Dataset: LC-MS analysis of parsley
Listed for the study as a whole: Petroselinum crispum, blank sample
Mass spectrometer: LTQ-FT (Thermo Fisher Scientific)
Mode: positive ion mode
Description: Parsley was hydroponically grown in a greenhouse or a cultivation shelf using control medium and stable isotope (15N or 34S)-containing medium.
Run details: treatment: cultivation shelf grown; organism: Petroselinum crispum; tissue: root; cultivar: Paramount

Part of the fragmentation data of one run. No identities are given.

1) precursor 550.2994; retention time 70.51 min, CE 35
179.0727 2
318.1846 1
403.2727 100
421.2353 8
475.3698 9
532.2978 2

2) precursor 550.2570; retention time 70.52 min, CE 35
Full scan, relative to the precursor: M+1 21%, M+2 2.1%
178.9871 2
274.1766 1
308.2193 1
403.3013 100
404.2753 55
421.1001 12
422.1354 4
475.3259 7
476.3933 5
532.2993 1
533.4337 1

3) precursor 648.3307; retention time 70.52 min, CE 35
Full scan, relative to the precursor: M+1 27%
191.0397 2
207.0608 2
209.1247 2
221.1350 3
223.1337 13
249.1577 4
265.1813 2
274.0710 2
309.1450 3
315.1596 6
317.2338 3
327.1143 10
331.1843 3
340.7884 4
341.4188 11
373.2727 70
381.2366 2
398.8060 2
399.4418 8
416.2728 17
427.2482 2
444.1381 4
501.3304 3
502.4479 7
519.3232 100
573.4141 13
630.3953 5
631.3292 2

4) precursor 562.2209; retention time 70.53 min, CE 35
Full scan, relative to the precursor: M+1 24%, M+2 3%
272.1902 5
273.2455 5
316.2205 4
384.3020 13
385.2828 24
386.3802 9
416.4287 3
417.3574 12
425.3491 2
426.2413 2
435.3879 2
443.3326 3
460.4426 5
461.3611 15
466.3547 2
471.3499 3
487.4094 4
488.2656 22
489.2595 100
494.3834 4
507.2959 3
518.3715 2
519.4123 2
520.2852 3
536.4019 3
545.3145 8
546.3276 14
547.3528 2

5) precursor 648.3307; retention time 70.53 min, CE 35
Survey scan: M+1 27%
205.1112 2
223.0915 12
224.0175 2
249.1724 2
274.1995 4
277.1809 2
315.2249 7
327.2078 12
331.3243 2
341.2148 14
342.2845 6
373.2749 69
374.2687 12
381.2755 2
399.2555 10
400.3596 2
416.2360 16
417.4305 3
444.2171 4
451.2170 3
501.4203 2
502.3849 5
519.3100 100
520.3569 21
573.3336 8
574.3830 3
630.3460 3
631.3881 4

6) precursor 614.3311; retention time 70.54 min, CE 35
291.1118 12
308.0763 8
372.1601 7
389.8107 6
418.2440 29
435.1144 8
436.2881 15
437.2504 12
451.9800 11
452.8065 14
453.4829 14
467.2274 15
482.5086 8
484.1265 7
485.1616 8
488.5254 11
506.1317 7
549.5815 7
562.7865 18
563.4247 42
564.4031 15
578.4035 19
580.2960 7
581.3278 94
582.2886 47
584.7996 6
595.7097 40
596.4438 100

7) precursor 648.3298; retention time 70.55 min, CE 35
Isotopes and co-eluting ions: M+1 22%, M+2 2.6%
191.1451 5
195.0890 2
203.1506 3
209.1280 3
221.1263 4
223.1543 13
235.1900 2
249.1790 3
263.2225 2
274.1394 4
305.2786 2
309.3204 3
315.1917 6
327.1691 12
331.2829 3
341.3658 17
373.2404 81
381.2177 3
399.3267 9
416.2698 17
444.2365 5
501.4924 2
502.4366 5
519.2994 100
572.8494 2
573.5295 10
630.4989 4
631.5060 2

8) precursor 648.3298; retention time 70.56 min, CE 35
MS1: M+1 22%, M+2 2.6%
191.2240 4
203.1693 2
205.2391 2
223.0998 9
237.1034 2
249.0743 2
274.2259 4
315.1819 8
327.1577 11
331.2858 2
341.1622 16
342.3303 4
373.2158 57
374.3078 13
381.2306 2
399.2900 8
416.2098 17
417.4200 4
427.2614 2
444.2252 4
501.2678 2
502.3953 7
503.4318 2
519.2763 100
520.3447 25
573.3083 9
574.4789 3
631.4597 2

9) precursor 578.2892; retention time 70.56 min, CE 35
431.3887 100
503.3054 3
532.3036 1
559.6296 2
560.4476 8

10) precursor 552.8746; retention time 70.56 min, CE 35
179.0824 1
181.0060 1
243.0653 1
310.1074 1
403.3242 12
404.3326 21
405.2762 100
406.2916 6
422.1303 2
423.1585 10
477.3240 9
534.2570 3

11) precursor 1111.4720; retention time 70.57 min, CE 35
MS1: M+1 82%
351.3013 15
546.1127 13
559.3943 21
598.0500 34
613.1785 10
717.6125 12
724.0403 27
751.5165 21
760.4036 8
775.1731 30
798.6558 14
839.2513 17
852.2888 32
926.5852 45
928.5868 36
935.3586 96
950.3514 75
963.3577 19
965.5078 81
983.7050 19
1036.9854 44
1038.8357 21
1056.4706 100
1067.6428 15
1069.6488 20
1076.8022 7
1078.0813 40
1083.7850 28

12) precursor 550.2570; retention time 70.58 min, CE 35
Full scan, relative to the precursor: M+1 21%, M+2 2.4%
178.9804 1
274.1320 1
403.3342 28
404.3041 100
405.4147 69
421.2520 4
422.2126 11
423.2534 6
476.3204 7
477.2886 6
533.2717 2
534.3136 2

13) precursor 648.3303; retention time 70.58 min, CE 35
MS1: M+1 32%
191.2030 3
203.1607 2
205.1660 2
221.1371 3
223.1634 8
249.2555 2
274.3234 3
315.2443 5
317.2328 2
327.1761 11
331.2925 3
341.2397 14
342.2968 4
373.2293 62
374.3237 12
381.1072 4
399.2778 6
400.3939 2
416.2695 17
417.4063 4
427.3566 2
444.3165 3
502.3690 8
519.3138 100
520.4199 18
573.3416 9
574.3581 3
631.4194 2

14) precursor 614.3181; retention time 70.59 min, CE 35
308.0620 10
404.0734 8
411.3396 8
418.1357 20
441.2636 8
452.3704 10
454.3020 16
467.1863 20
518.3952 9
520.2971 9
533.8809 12
540.5720 30
541.3000 8
551.5200 10
553.3637 9
554.3904 8
555.4569 14
563.4907 24
569.2406 10
570.2371 8
578.2528 15
581.2792 83
582.3634 44
595.3589 41
596.4053 100
598.7264 8
604.5101 17
605.9360 9

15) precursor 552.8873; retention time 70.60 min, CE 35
181.1067 1
403.2849 11
404.3203 20
405.3316 100
406.4067 3
421.1087 1
422.3896 3
423.2141 10
476.7448 2
477.3673 7
534.2640 2

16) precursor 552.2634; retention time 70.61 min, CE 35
179.0602 2
308.1995 1
319.2552 1
403.3331 31
404.3056 100
405.3002 69
421.2415 4
422.1751 11
423.1927 5
475.4796 2
476.3112 9
477.3011 7
533.3272 2
534.3774 1

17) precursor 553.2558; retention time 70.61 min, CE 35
181.0831 3
310.1246 1
403.4187 8
404.2914 20
405.3267 56
406.3315 100
422.4407 1
423.2300 5
424.2520 7
476.3940 1
477.3995 4
478.4161 7
535.3506 3

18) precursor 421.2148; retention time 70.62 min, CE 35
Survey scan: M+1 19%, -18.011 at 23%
274.6997 1
374.9134 1
384.2847 1
385.3405 1
389.3617 1
402.3871 7
403.3056 100
404.2356 4

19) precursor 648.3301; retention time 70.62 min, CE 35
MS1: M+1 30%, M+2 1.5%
191.0580 3
223.1236 6
224.0916 5
274.1147 4
275.1596 2
315.2139 5
316.1958 3
327.1437 8
328.1540 5
341.3304 9
342.3242 12
373.2462 29
374.2380 58
375.2205 12
400.3619 7
416.1977 6
417.2787 17
418.4011 3
445.2016 3
502.3667 3
503.3191 7
519.4251 30
520.3302 100
521.2513 22
574.3640 12
575.4103 3
631.4857 6
632.4750 3

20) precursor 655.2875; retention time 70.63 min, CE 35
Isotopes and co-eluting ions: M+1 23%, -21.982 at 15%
307.1823 1
364.1847 3
403.3168 3
492.9232 1
533.2899 1
571.4008 23
583.2885 2
601.3029 12
618.4589 1
619.3461 32
636.7430 10
637.4086 100

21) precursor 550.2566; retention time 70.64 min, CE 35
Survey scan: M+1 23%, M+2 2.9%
178.9996 1
274.0822 1
308.1823 1
403.3324 29
404.3015 100
405.2972 60
421.3561 5
422.2279 9
423.2407 5
475.3925 1
476.3403 7
477.3800 6
533.2855 2
534.4138 1

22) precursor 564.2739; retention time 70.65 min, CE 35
192.9718 2
245.1270 2
272.2450 5
273.2506 5
274.2953 2
316.3177 2
384.3123 12
385.3297 19
386.2974 7
416.7563 9
417.3851 100
434.4596 2
435.3479 9
443.2985 3
460.4156 4
461.2845 8
471.3329 2
475.3737 7
488.1486 21
489.2552 64
494.2933 2
507.3150 3
518.4474 2
520.4748 2
536.3755 2
545.3920 6
546.3185 13
547.4108 2

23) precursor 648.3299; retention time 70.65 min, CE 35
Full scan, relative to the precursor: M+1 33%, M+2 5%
191.2281 3
223.0907 8
224.1042 4
274.1340 4
315.1968 5
316.1846 4
327.1198 6
328.1602 6
332.2783 3
340.7797 3
342.3186 11
373.2365 26
374.2617 57
375.3409 11
400.2964 7
416.2940 8
417.2582 17
418.2203 3
445.1589 3
502.3591 3
503.3276 7
519.5180 30
520.2942 100
521.2953 21
574.4222 11
575.4501 3
631.3840 5
632.4393 5

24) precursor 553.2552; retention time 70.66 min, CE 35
179.0777 2
181.0977 1
275.2600 2
403.3660 17
405.3362 100
406.3104 89
421.1241 1
423.3403 12
424.3207 8
460.0795 2
476.5193 2
477.3054 8
478.2734 8
534.5090 3
535.4250 3

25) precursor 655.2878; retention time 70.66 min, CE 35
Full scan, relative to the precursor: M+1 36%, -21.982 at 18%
274.2047 1
364.1132 3
403.1633 2
571.3690 21
601.3339 8
619.2486 36
619.9272 1
637.2420 100

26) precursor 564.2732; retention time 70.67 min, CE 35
193.0682 1
272.2617 2
273.1539 3
316.2078 1
318.3466 1
384.2297 7
385.2850 14
386.3277 4
417.2940 100
434.3370 1
435.2073 7
443.3557 2
445.1384 1
460.2415 2
461.3666 3
471.3160 1
475.3574 7
487.1772 1
488.2717 11
489.2831 26
520.4353 2
535.6394 1
545.3588 5
546.3732 7
547.3444 2

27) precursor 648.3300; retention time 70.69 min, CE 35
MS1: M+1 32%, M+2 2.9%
203.1347 3
223.0927 8
224.1208 5
225.2036 3
274.0642 5
275.1275 3
310.2433 3
315.2205 6
327.0900 8
328.1892 6
329.2043 3
341.2837 7
342.2843 15
373.2613 33
374.2706 58
375.2675 14
400.2966 7
416.1223 5
417.3302 15
445.2887 3
502.3270 3
503.4007 7
519.4899 23
520.3408 100
521.3625 25
574.3997 7
631.5208 5
632.4470 3

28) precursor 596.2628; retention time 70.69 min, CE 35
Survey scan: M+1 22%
319.1479 2
348.2386 2
386.3398 2
417.4124 2
435.4302 5
449.3720 5
461.1118 3
467.3153 14
471.2673 3
475.2231 3
477.3771 4
488.7684 2
489.4066 10
492.2247 2
503.3412 4
520.1863 5
521.3294 13
528.5210 2
531.8731 1
534.4322 4
546.2145 3
549.7850 1
552.4059 6
560.2161 2
563.2570 5
564.3731 100
577.3503 2
578.3737 19

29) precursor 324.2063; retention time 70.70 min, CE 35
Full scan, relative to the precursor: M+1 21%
212.1000 3
268.1923 100

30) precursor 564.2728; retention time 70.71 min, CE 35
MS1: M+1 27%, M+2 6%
272.2176 2
273.1971 2
384.3103 4
385.2637 8
386.3939 3
417.3170 100
434.7090 1
435.3605 6
460.2701 2
461.4260 3
475.3467 7
488.2470 6
489.2474 16
545.5280 4
546.3632 6
547.4123 1
